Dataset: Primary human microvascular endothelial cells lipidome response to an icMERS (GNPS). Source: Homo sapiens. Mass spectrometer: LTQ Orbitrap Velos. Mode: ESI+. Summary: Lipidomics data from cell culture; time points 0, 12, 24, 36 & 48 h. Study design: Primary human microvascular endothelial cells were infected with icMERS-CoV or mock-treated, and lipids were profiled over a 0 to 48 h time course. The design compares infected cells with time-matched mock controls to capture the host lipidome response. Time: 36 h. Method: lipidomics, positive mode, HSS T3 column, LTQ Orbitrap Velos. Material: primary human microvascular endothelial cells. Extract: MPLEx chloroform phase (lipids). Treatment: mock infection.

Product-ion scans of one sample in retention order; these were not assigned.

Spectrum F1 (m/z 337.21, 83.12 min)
135.154: 20; 193.166: 11; 211.173: 13; 227.172: 11; 239.012: 15; 243.196: 10; 254.312: 5; 277.266: 57; 279.350: 39; 281.154: 5; 283.284: 16; 295.328: 24; 301.184: 7; 319.279: 100.

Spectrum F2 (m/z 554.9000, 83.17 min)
270.286: 5; 271.339: 2; 297.346: 16; 353.425: 4; 371.383: 2; 385.106: 2; 469.459: 5; 470.358: 5; 494.700: 4; 497.076: 7; 497.746: 2; 536.591: 39; 537.785: 100; 538.562: 7.

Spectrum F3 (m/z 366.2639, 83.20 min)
93.911: 5; 98.013: 5; 100.134: 5; 131.868: 5; 197.060: 100; 236.803: 6; 336.667: 5; 338.287: 6; 340.296: 7.

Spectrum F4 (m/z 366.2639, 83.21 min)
99.119: 11; 271.178: 10; 275.148: 15; 292.281: 18; 308.106: 15; 309.030: 42; 310.261: 24; 321.245: 29; 322.384: 10; 324.213: 12; 330.264: 23; 331.346: 40; 348.190: 74; 349.381: 100.

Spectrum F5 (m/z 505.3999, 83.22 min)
209.158: 25; 227.741: 57; 283.195: 22; 445.848: 19; 462.148: 20; 463.441: 33; 469.281: 37; 470.522: 32; 477.152: 25; 487.479: 100; 488.350: 67; 489.012: 41; 496.290: 36; 497.207: 91.

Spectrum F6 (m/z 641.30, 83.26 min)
267.293: 81; 283.271: 25; 339.957: 38; 341.353: 16; 484.489: 10; 510.695: 14; 524.579: 12; 551.078: 10; 556.362: 20; 567.763: 10; 580.282: 10; 623.410: 55; 624.301: 100; 632.479: 12.

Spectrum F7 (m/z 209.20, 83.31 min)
149.029: 100; 166.133: 2; 167.052: 57; 182.224: 9; 191.006: 87.

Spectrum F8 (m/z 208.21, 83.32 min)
207.195: 1; 208.099: 1; 208.137: 1; 208.170: 22; 208.206: 100.

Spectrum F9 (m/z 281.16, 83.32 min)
92.930: 9; 102.113: 9; 123.118: 11; 134.971: 11; 146.950: 9; 149.024: 70; 150.027: 100; 151.029: 93; 264.241: 24.

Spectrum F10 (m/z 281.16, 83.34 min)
149.040: 13; 150.150: 17; 150.987: 19; 168.162: 1; 182.124: 5; 205.098: 20; 206.093: 48; 207.060: 100; 207.886: 2; 221.228: 2; 239.150: 3; 245.120: 3; 263.293: 9; 264.189: 8.

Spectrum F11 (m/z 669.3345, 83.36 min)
277.210: 16; 295.241: 89; 311.381: 27; 340.075: 45; 370.367: 16; 386.701: 11; 495.248: 11; 550.927: 14; 552.714: 35; 553.808: 13; 606.669: 12; 650.849: 35; 651.735: 68; 652.377: 100.

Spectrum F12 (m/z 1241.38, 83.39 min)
555.752: 6; 736.009: 19; 919.626: 9; 1041.949: 9; 1057.647: 15; 1157.120: 9; 1191.365: 4; 1201.526: 5; 1202.292: 5; 1216.676: 6; 1223.274: 100; 1224.527: 28; 1226.225: 12; 1241.366: 79.

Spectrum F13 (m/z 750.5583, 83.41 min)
283.259: 13; 361.065: 23; 364.327: 68; 387.232: 39; 390.358: 100; 550.751: 13; 575.572: 17; 609.791: 16; 653.692: 14; 687.882: 15; 715.536: 20; 732.607: 74; 733.521: 28; 741.059: 17.

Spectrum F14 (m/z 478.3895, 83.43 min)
102.127: 4; 167.994: 23; 209.876: 3; 212.268: 4; 220.041: 4; 263.902: 4; 304.904: 17; 322.915: 29; 328.048: 4; 360.840: 39; 418.859: 4; 419.853: 100; 437.867: 4; 465.716: 4.

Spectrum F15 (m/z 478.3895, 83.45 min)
168.029: 12; 309.006: 10; 367.054: 10; 382.469: 12; 418.503: 40; 419.259: 23; 420.247: 29; 421.303: 23; 422.197: 20; 433.284: 16; 436.289: 11; 443.171: 27; 460.331: 100; 461.332: 57.

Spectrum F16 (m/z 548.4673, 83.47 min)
305.362: 12; 306.151: 10; 311.211: 16; 330.951: 9; 348.383: 21; 443.465: 13; 459.283: 14; 488.078: 13; 488.964: 9; 490.514: 19; 513.377: 9; 530.701: 100; 531.543: 58; 540.079: 17.

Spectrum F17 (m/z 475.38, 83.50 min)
106.875: 6; 145.069: 7; 149.024: 100; 167.994: 36; 174.170: 6; 205.909: 7; 283.125: 8; 303.687: 7; 324.766: 6; 401.443: 8; 434.075: 8; 442.224: 7; 444.206: 14.

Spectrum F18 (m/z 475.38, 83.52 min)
113.118: 32; 141.166: 94; 149.092: 37; 193.020: 23; 289.188: 88; 303.318: 63; 307.283: 84; 317.351: 45; 321.359: 44; 335.332: 42; 419.251: 100; 457.531: 23; 458.306: 31; 459.238: 31.

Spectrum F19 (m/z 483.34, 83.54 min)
129.152: 13; 171.096: 8; 210.087: 15; 227.149: 22; 228.179: 10; 252.256: 13; 283.284: 9; 284.153: 9; 311.112: 17; 343.275: 28; 425.313: 43; 465.428: 72; 466.438: 100; 474.443: 10.

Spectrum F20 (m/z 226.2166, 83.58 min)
58.005: 20; 72.083: 23; 155.160: 23; 164.170: 18; 166.208: 79; 167.095: 26; 170.190: 10; 180.228: 100; 184.233: 23; 185.038: 20; 185.980: 10; 190.232: 4; 194.164: 19; 209.232: 50.

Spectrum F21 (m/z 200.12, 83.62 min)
85.089: 17; 103.090: 16; 124.034: 10; 126.101: 43; 127.085: 14; 127.916: 28; 140.103: 100; 154.198: 23; 159.092: 50; 182.212: 74; 183.101: 100.

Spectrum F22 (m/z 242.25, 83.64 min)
98.069: 7; 135.137: 2; 139.113: 3; 143.176: 74; 148.188: 8; 150.146: 2; 156.204: 9; 182.065: 100; 183.133: 15; 185.055: 3; 200.081: 11; 214.239: 3; 224.131: 12; 225.199: 18.

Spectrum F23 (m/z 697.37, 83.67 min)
311.286: 89; 312.220: 13; 340.143: 19; 510.836: 12; 549.505: 13; 552.392: 25; 580.931: 48; 599.672: 37; 639.379: 14; 649.691: 13; 651.387: 11; 678.704: 36; 679.659: 78; 680.449: 100.

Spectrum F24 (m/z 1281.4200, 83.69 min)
659.698: 5; 791.609: 7; 961.099: 7; 1024.591: 7; 1029.888: 8; 1046.491: 12; 1070.278: 7; 1090.196: 10; 1159.608: 13; 1207.309: 21; 1231.293: 11; 1236.290: 10; 1246.590: 6; 1281.409: 100.

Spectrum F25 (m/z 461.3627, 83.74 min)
99.111: 48; 141.107: 77; 149.064: 14; 155.151: 62; 167.020: 5; 289.119: 100; 301.916: 3; 303.132: 78; 307.233: 51; 321.214: 32; 401.087: 3; 403.271: 4; 443.321: 4; 444.335: 3.

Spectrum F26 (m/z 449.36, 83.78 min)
99.127: 32; 100.105: 18; 141.157: 91; 142.100: 82; 149.073: 9; 150.116: 8; 289.189: 42; 290.157: 100; 291.154: 90; 307.167: 9; 308.169: 32; 309.239: 30; 392.891: 5; 431.355: 8.

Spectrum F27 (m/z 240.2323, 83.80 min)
136.170: 10; 155.132: 10; 164.190: 26; 165.027: 16; 166.077: 27; 178.171: 17; 180.203: 51; 181.155: 43; 182.173: 100; 194.247: 96; 199.087: 16; 207.214: 26; 222.147: 33; 223.175: 51.

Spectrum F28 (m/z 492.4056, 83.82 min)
109.102: 13; 193.194: 26; 224.153: 16; 253.133: 24; 270.261: 42; 291.897: 17; 432.304: 34; 434.364: 45; 436.286: 28; 447.394: 100; 468.825: 17; 474.339: 42; 475.263: 69; 483.790: 35.

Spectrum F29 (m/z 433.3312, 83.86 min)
99.124: 24; 127.132: 70; 141.103: 84; 149.010: 30; 167.084: 2; 275.151: 100; 289.112: 100; 293.194: 35; 307.312: 33; 321.113: 6; 322.904: 4; 375.205: 2; 414.407: 2; 416.360: 5.

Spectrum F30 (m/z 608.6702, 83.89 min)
296.332: 25; 297.336: 4; 352.409: 29; 353.410: 6; 552.418: 5; 590.724: 100; 591.773: 58.

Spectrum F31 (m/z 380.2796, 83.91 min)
108.052: 14; 133.092: 15; 254.254: 31; 268.243: 14; 281.852: 16; 308.754: 14; 320.226: 56; 321.353: 15; 322.108: 33; 325.006: 21; 339.127: 26; 352.433: 14; 362.145: 100; 363.362: 87.

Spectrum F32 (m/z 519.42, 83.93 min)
314.944: 30; 371.116: 41; 383.283: 26; 407.307: 49; 408.889: 27; 459.426: 80; 461.299: 100; 477.512: 50; 481.449: 28; 486.027: 33; 501.427: 92; 502.379: 92; 503.165: 34; 511.185: 27.

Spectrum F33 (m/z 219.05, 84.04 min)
141.022: 23; 145.168: 3; 159.033: 39; 163.096: 4; 177.958: 100; 183.149: 1; 201.217: 23.

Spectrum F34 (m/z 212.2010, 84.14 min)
108.130: 10; 117.991: 11; 136.163: 9; 137.117: 10; 141.156: 100; 151.178: 12; 152.077: 37; 154.083: 39; 169.178: 4; 171.015: 6; 176.103: 19; 189.200: 21.

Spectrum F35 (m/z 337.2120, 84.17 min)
177.125: 15; 222.953: 21; 242.961: 10; 255.207: 8; 257.081: 9; 261.143: 8; 263.265: 13; 279.272: 22; 291.278: 12; 292.257: 15; 293.761: 12; 303.783: 22; 319.241: 88; 320.185: 100.

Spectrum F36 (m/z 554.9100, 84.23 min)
271.282: 6; 281.243: 5; 339.206: 4; 443.290: 3; 454.747: 3; 469.390: 10; 470.485: 20; 491.562: 3; 496.458: 4; 497.338: 10; 512.477: 4; 536.691: 50; 537.863: 100; 545.582: 4.

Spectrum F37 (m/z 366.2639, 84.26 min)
112.855: 5; 117.985: 6; 133.899: 6; 197.060: 100; 295.892: 6; 321.301: 12; 362.063: 6; 366.264: 9.

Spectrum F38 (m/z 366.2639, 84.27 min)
163.135: 23; 197.149: 40; 250.117: 20; 279.257: 18; 281.181: 25; 304.123: 19; 306.244: 54; 308.212: 28; 309.121: 86; 322.264: 31; 323.201: 15; 340.148: 17; 348.307: 100; 349.396: 91.

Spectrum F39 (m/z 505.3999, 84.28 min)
284.027: 7; 338.250: 8; 341.207: 7; 342.937: 10; 383.321: 10; 393.274: 12; 395.317: 7; 446.334: 10; 447.192: 21; 473.840: 12; 487.424: 100; 488.414: 77; 489.228: 12; 497.316: 37.

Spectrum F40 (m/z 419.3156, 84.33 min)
85.084: 19; 141.167: 11; 149.012: 18; 167.072: 8; 261.062: 22; 265.307: 8; 275.121: 100; 279.157: 8; 289.231: 12; 293.193: 19; 307.202: 11; 363.309: 5; 401.396: 20; 402.298: 6.

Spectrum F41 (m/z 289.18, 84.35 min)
105.110: 8; 106.108: 100; 143.095: 9; 175.147: 7; 189.159: 14; 204.137: 8; 218.994: 8; 229.102: 67; 230.067: 13; 231.102: 10; 247.156: 31; 259.211: 7; 271.248: 52; 272.223: 31.

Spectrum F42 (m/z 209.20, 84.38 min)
139.109: 7; 149.016: 100; 167.041: 47; 191.055: 88.

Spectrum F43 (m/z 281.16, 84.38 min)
91.956: 8; 149.024: 68; 150.027: 100; 151.029: 80; 166.106: 10; 237.106: 9; 281.162: 21.

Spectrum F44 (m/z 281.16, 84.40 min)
126.116: 1; 149.085: 9; 150.021: 16; 151.069: 18; 205.045: 24; 206.096: 37; 207.071: 100; 224.104: 2; 239.946: 3; 245.262: 2; 246.263: 1; 263.261: 12; 264.310: 9.

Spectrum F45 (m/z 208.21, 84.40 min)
207.196: 1; 208.102: 1; 208.137: 1; 208.170: 19; 208.206: 100; 208.245: 1; 208.265: 1.

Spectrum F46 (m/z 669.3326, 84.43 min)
283.310: 44; 295.263: 75; 311.334: 37; 312.292: 21; 340.165: 37; 367.441: 12; 446.064: 17; 550.926: 21; 552.741: 34; 584.221: 21; 635.388: 19; 650.578: 33; 651.689: 90; 652.477: 100.

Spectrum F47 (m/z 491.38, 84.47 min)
138.023: 17; 319.950: 19; 351.286: 42; 366.405: 26; 379.386: 70; 402.423: 19; 433.125: 58; 435.273: 79; 447.445: 18; 455.396: 46; 464.541: 22; 474.478: 100; 482.192: 17; 483.784: 21.

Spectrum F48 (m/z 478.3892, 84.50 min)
96.002: 3; 102.128: 3; 167.994: 17; 245.791: 2; 253.965: 3; 257.774: 2; 263.902: 9; 304.905: 17; 322.915: 22; 360.839: 36; 418.858: 4; 419.854: 100; 454.293: 3; 454.550: 2.

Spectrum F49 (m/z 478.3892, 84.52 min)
293.246: 9; 352.423: 17; 415.716: 11; 418.232: 14; 419.446: 15; 420.305: 11; 422.492: 11; 433.420: 13; 442.366: 10; 446.375: 16; 447.455: 12; 460.405: 100; 461.248: 30; 462.223: 11.

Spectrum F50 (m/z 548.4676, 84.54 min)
264.279: 24; 270.223: 9; 311.373: 9; 336.307: 8; 357.221: 8; 409.162: 6; 436.313: 12; 489.339: 8; 490.538: 10; 491.346: 7; 512.345: 6; 513.432: 11; 530.672: 100; 531.450: 30.

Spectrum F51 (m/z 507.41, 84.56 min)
105.949: 37; 123.024: 76; 143.082: 56; 191.108: 100; 225.008: 49; 243.016: 72; 271.049: 74; 282.974: 63; 312.162: 53; 324.752: 41; 394.667: 41; 440.897: 41; 472.549: 43; 504.560: 49.

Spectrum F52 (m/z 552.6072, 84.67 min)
270.280: 10; 297.358: 15; 300.339: 8; 496.449: 4; 534.716: 100; 535.758: 57.

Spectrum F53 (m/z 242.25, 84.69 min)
143.008: 71; 156.112: 5; 181.992: 45; 183.086: 17; 184.211: 100; 184.859: 6; 197.223: 3; 198.250: 1; 200.057: 8; 212.047: 2; 224.091: 11; 225.194: 21.

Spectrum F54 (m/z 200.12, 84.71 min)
103.136: 24; 124.048: 6; 126.166: 16; 128.047: 10; 142.159: 26; 151.101: 8; 158.937: 40; 179.931: 13; 182.207: 100; 183.132: 92.

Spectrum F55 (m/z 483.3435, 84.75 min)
171.077: 16; 227.152: 42; 329.284: 35; 336.211: 15; 337.677: 15; 343.231: 25; 343.843: 18; 368.968: 14; 399.291: 26; 421.384: 22; 424.489: 25; 441.413: 16; 465.483: 72; 466.351: 100.

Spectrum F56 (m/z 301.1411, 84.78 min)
136.148: 7; 137.034: 11; 211.131: 12; 214.019: 4; 215.127: 21; 227.096: 8; 240.239: 100; 244.259: 5; 245.173: 28; 255.277: 11; 282.737: 15; 284.157: 14.

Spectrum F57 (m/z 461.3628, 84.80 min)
83.110: 9; 85.091: 39; 97.092: 3; 99.080: 43; 141.085: 68; 149.018: 14; 155.181: 61; 167.006: 4; 289.125: 100; 303.113: 81; 307.239: 42; 321.226: 32; 403.315: 3; 443.431: 4.

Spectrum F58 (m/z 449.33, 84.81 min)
85.096: 50; 99.139: 38; 141.118: 100; 142.090: 67; 149.005: 11; 150.110: 9; 289.167: 36; 290.216: 70; 291.218: 73; 307.196: 10; 308.307: 31; 309.247: 29; 431.371: 12; 432.746: 6.

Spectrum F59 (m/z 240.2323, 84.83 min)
141.178: 22; 166.215: 15; 168.217: 20; 169.154: 43; 179.147: 21; 180.201: 54; 181.107: 77; 182.020: 100; 194.085: 33; 198.175: 16; 208.231: 10; 212.110: 16; 222.282: 54; 223.257: 58.

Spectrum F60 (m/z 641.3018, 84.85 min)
283.321: 31; 339.227: 6; 340.056: 25; 355.428: 12; 471.247: 6; 509.063: 7; 523.494: 6; 548.798: 6; 572.910: 10; 581.188: 8; 604.702: 9; 622.548: 20; 623.604: 51; 624.415: 100.

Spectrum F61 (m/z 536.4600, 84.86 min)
149.045: 13; 281.052: 22; 299.063: 20; 302.909: 13; 320.920: 16; 358.844: 10; 415.037: 14; 417.858: 61; 418.859: 12; 433.852: 11; 434.861: 12; 451.863: 13; 476.871: 100; 477.873: 19.

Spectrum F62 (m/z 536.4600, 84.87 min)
281.031: 29; 282.025: 4; 300.321: 3; 417.959: 6; 475.978: 19; 477.001: 14; 478.038: 6; 495.940: 3; 503.148: 40; 504.144: 9; 506.310: 4; 519.050: 100; 520.179: 26; 527.953: 7.

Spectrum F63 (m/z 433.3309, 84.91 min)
85.121: 59; 99.126: 22; 127.070: 76; 141.184: 100; 149.036: 30; 275.173: 94; 288.222: 9; 289.207: 92; 293.130: 26; 307.197: 30; 321.095: 4; 322.900: 4; 415.333: 8; 416.279: 4.

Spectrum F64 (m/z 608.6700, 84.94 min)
296.367: 21; 356.411: 3; 552.446: 4; 590.749: 100; 591.749: 58.

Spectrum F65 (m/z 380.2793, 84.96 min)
133.936: 12; 244.042: 10; 264.027: 10; 281.126: 8; 288.346: 9; 320.276: 35; 324.398: 33; 336.389: 18; 338.230: 16; 338.928: 8; 343.207: 10; 362.316: 100; 363.309: 55; 371.878: 10.

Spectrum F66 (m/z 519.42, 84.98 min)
234.258: 13; 255.158: 11; 263.264: 12; 309.263: 14; 319.335: 19; 333.360: 10; 361.384: 10; 434.103: 20; 435.335: 15; 461.319: 39; 465.922: 11; 475.506: 13; 501.463: 100; 503.169: 12.

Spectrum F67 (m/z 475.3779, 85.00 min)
113.147: 25; 149.075: 54; 289.230: 78; 303.247: 50; 317.208: 100; 321.364: 28; 325.385: 17; 335.240: 58; 363.258: 23; 415.193: 18; 419.399: 84; 457.369: 41; 458.186: 41; 459.265: 43.

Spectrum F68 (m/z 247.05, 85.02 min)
124.099: 62; 186.975: 100; 205.053: 16; 219.217: 3; 229.042: 3; 230.048: 17.

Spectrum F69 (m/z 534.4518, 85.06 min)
152.836: 21; 152.992: 17; 186.996: 21; 211.009: 19; 253.114: 18; 296.332: 27; 300.915: 23; 323.927: 20; 338.674: 22; 392.896: 17; 415.859: 48; 474.876: 100.

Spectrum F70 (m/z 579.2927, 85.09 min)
239.211: 1; 265.170: 2; 267.310: 1; 301.144: 100; 301.771: 1; 518.446: 1; 561.843: 2; 562.679: 8; 571.420: 2.

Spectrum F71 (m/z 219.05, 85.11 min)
58.994: 15; 98.949: 3; 109.072: 4; 123.109: 3; 141.074: 26; 146.030: 3; 159.094: 43; 174.163: 3; 175.141: 11; 176.867: 3; 178.010: 100; 195.123: 3; 201.026: 2; 202.190: 6.

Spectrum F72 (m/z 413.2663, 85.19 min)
171.021: 5; 189.132: 4; 211.179: 2; 301.165: 100; 302.131: 11; 311.142: 2; 339.385: 2; 354.212: 4; 355.043: 2; 357.366: 8; 371.241: 4; 394.457: 2; 395.471: 17; 396.362: 7.

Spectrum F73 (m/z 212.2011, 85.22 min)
58.029: 18; 72.040: 100; 110.077: 3; 123.127: 10; 124.145: 15; 149.112: 2; 150.192: 10; 152.078: 11; 166.139: 30; 167.098: 3; 169.138: 2; 170.951: 3; 194.230: 12; 195.188: 37.

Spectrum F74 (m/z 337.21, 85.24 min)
177.146: 14; 179.142: 24; 183.183: 14; 229.216: 12; 252.182: 22; 257.265: 15; 263.302: 40; 267.313: 25; 276.698: 38; 277.313: 13; 293.131: 22; 295.843: 50; 319.273: 100; 325.108: 13.

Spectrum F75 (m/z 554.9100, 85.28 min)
297.304: 13; 414.797: 3; 429.363: 3; 469.396: 6; 470.461: 10; 482.364: 2; 483.352: 3; 495.340: 4; 496.841: 6; 497.479: 4; 513.612: 2; 536.659: 30; 537.834: 100; 538.577: 5.

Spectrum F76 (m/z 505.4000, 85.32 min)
156.967: 30; 227.156: 61; 249.012: 48; 349.281: 32; 368.989: 96; 393.370: 49; 404.275: 45; 427.693: 37; 445.324: 54; 446.363: 32; 447.310: 75; 449.308: 50; 488.388: 100; 496.972: 33.

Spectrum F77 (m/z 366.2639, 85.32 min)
91.067: 6; 98.973: 6; 105.993: 6; 157.111: 6; 173.072: 6; 187.003: 6; 197.060: 100; 197.930: 6; 218.078: 6; 234.060: 5.

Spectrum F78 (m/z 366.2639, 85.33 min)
135.168: 14; 196.961: 42; 240.136: 18; 254.117: 13; 258.186: 15; 280.211: 16; 306.216: 14; 308.862: 97; 322.223: 59; 324.274: 13; 332.950: 13; 340.185: 26; 348.226: 73; 349.412: 100.

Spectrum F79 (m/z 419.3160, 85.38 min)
106.941: 2; 123.074: 2; 149.024: 27; 153.136: 2; 167.824: 2; 189.896: 2; 224.922: 2; 279.174: 2; 304.707: 2; 318.161: 2; 335.832: 3; 360.839: 100; 375.460: 2.

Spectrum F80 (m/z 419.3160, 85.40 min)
71.096: 13; 127.101: 67; 141.130: 23; 148.997: 30; 261.225: 32; 275.202: 100; 279.308: 10; 289.249: 18; 293.228: 20; 307.317: 7; 361.210: 13; 363.218: 7; 401.306: 31; 402.439: 12.

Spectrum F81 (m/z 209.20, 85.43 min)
149.010: 100; 167.077: 48; 167.958: 2; 190.974: 93.

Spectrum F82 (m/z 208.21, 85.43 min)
207.195: 1; 208.094: 1; 208.137: 1; 208.170: 21; 208.206: 100; 208.246: 1.

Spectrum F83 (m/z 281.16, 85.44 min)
104.992: 14; 149.024: 67; 150.027: 100; 151.028: 75; 165.967: 10; 178.018: 10; 241.987: 10; 253.992: 10; 264.242: 16; 270.197: 9; 281.163: 22.

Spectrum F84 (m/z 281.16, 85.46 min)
149.098: 10; 150.034: 16; 151.085: 17; 182.230: 1; 205.176: 26; 206.121: 31; 207.098: 100; 222.142: 2; 235.243: 2; 245.167: 1; 263.198: 9; 264.327: 5.

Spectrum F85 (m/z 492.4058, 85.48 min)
270.266: 16; 357.330: 15; 358.385: 12; 378.031: 13; 432.233: 18; 433.306: 14; 434.439: 13; 436.313: 22; 447.389: 100; 448.264: 14; 460.524: 14; 474.388: 48; 475.325: 52; 483.714: 27.

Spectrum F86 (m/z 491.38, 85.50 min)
270.059: 17; 333.353: 15; 341.416: 12; 355.176: 15; 357.187: 12; 379.210: 22; 397.220: 12; 431.290: 21; 435.413: 68; 456.322: 15; 461.349: 13; 473.479: 100; 474.501: 27; 483.171: 31.

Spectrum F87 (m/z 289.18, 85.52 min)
106.088: 100; 107.136: 43; 165.117: 26; 171.196: 33; 175.021: 12; 177.200: 23; 202.189: 16; 227.224: 15; 228.247: 29; 229.067: 54; 229.977: 16; 248.039: 14; 271.166: 49; 272.254: 20.

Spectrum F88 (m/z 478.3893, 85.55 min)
104.861: 2; 119.022: 2; 167.994: 15; 263.903: 9; 281.914: 3; 291.837: 3; 304.905: 21; 322.915: 24; 360.840: 37; 418.862: 4; 419.854: 100; 456.117: 3; 461.873: 2; 465.717: 2.

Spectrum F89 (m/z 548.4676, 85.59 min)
264.274: 25; 282.269: 11; 327.768: 8; 357.157: 8; 364.326: 8; 407.355: 13; 437.191: 9; 475.399: 13; 488.732: 9; 489.418: 10; 490.431: 19; 510.205: 9; 530.559: 100; 531.455: 46.

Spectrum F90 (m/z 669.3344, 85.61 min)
277.242: 18; 283.195: 38; 295.207: 97; 311.383: 45; 340.087: 40; 386.791: 13; 394.428: 11; 470.286: 11; 550.975: 12; 552.750: 75; 570.412: 11; 650.843: 30; 651.833: 84; 652.482: 100.

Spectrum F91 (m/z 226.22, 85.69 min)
58.061: 37; 123.102: 22; 125.133: 11; 140.178: 39; 142.062: 18; 150.173: 14; 164.197: 49; 166.115: 82; 168.108: 43; 184.119: 23; 185.055: 83; 185.894: 15; 208.256: 100; 209.102: 56.
